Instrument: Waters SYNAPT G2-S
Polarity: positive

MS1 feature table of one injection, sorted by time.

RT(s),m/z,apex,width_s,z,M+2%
736,601.336,3.3e2,33,-,-
736,270.977,3.1e2,76,-,-
740,615.678,6.5e2,31,-,-
740,630.020,6.4e2,20,3,-
740,127.086,3.2e2,52,-,-
740,705.502,3.0e2,61,-,-
740,645.027,2.9e2,28,-,-
745,571.316,1.1e3,20,3,-
745,600.667,1.0e3,20,3,-
745,625.296,9.4e2,35,-,-
745,585.992,9.1e2,20,3,-
745,579.017,7.4e2,16,3,-
745,595.345,7.2e2,28,-,-
745,634.981,6.7e2,25,-,-
745,599.352,6.1e2,25,3,-
745,593.690,6.1e2,28,3,-
745,555.325,6.0e2,36,-,-
745,605.300,6.0e2,28,3,-
745,563.021,4.7e2,25,-,-
745,139.087,4.5e2,183,-,-
745,610.353,4.1e2,20,-,-
745,190.098,3.9e2,56,-,-
745,194.129,3.7e2,80,-,-
745,184.112,3.1e2,40,-,-
745,570.956,3.1e2,21,-,-
745,437.205,2.7e2,44,-,-
745,337.231,2.6e2,20,-,-
748,541.968,1.2e3,25,3,-
748,575.945,1.1e3,12,-,-
748,565.992,1.0e3,16,3,-
748,580.668,1.0e3,20,3,-
748,549.665,9.3e2,23,3,-
748,274.169,8.1e2,63,-,-
748,576.642,6.9e2,16,-,-
748,584.339,6.9e2,20,-,-
748,570.001,6.8e2,31,-,-
748,177.114,6.7e2,64,-,-
748,595.947,5.2e2,25,-,-
748,639.972,5.0e2,25,-,-
748,191.128,4.8e2,132,-,-
748,619.976,4.6e2,16,3,-
748,585.634,4.4e2,25,-,-
748,534.991,4.1e2,16,-,-
748,229.067,4.0e2,101,-,-
748,188.118,3.8e2,128,-,-
748,601.269,3.6e2,28,-,-
748,629.656,3.5e2,20,-,-
748,555.949,3.1e2,25,-,-
748,567.263,2.7e2,28,-,-
748,838.898,2.3e2,33,-,-
748,132.079,2.1e2,36,-,-
753,556.643,1.1e3,25,3,-
753,551.319,9.3e2,25,-,-
753,536.641,7.5e2,28,3,-
753,800.411,6.9e2,20,-,-
753,561.270,6.7e2,16,-,-
753,547.292,6.2e2,20,-,-
753,527.292,5.4e2,16,-,-
753,561.966,5.3e2,40,3,-
753,164.118,5.1e2,144,-,-
753,153.102,4.8e2,51,-,-
753,581.272,4.7e2,28,-,-
753,356.190,4.2e2,68,-,-
753,189.050,4.1e2,28,-,-
753,303.104,4.0e2,41,-,-
753,591.319,4.0e2,35,-,-
753,610.616,3.6e2,25,-,-
753,844.436,3.5e2,25,-,-
753,551.985,3.2e2,16,-,-
756,757.428,9.0e2,16,2,-
756,822.422,6.6e2,20,-,-
756,749.441,6.4e2,36,2,-
756,793.471,6.0e2,28,-,-
756,521.967,5.9e2,20,-,-
756,735.421,5.8e2,28,2,-
756,779.448,5.5e2,15,2,-
756,830.409,5.2e2,28,-,-
756,139.098,4.9e2,137,-,-
756,727.431,4.6e2,23,2,-
756,756.389,4.0e2,33,-,-
756,376.215,3.2e2,107,-,-
761,764.373,8.9e2,20,-,-
761,705.415,7.3e2,25,2,-
761,778.400,6.7e2,25,2,-
761,808.400,6.5e2,20,2,-
761,786.391,6.2e2,23,-,-
761,683.402,5.3e2,20,-,-
761,702.938,5.0e2,28,-,-
761,582.864,4.9e2,24,-,-
761,771.455,4.3e2,28,2,-
761,179.117,4.2e2,80,-,-
761,680.928,4.0e2,16,-,-
761,262.180,3.9e2,68,-,-
761,138.091,3.8e2,168,-,-
761,161.107,3.5e2,89,-,-
761,329.193,3.3e2,127,-,-
761,360.362,3.3e2,77,-,-
761,775.919,3.0e2,28,-,-
761,245.115,2.8e2,28,-,-
761,724.950,2.7e2,23,-,-
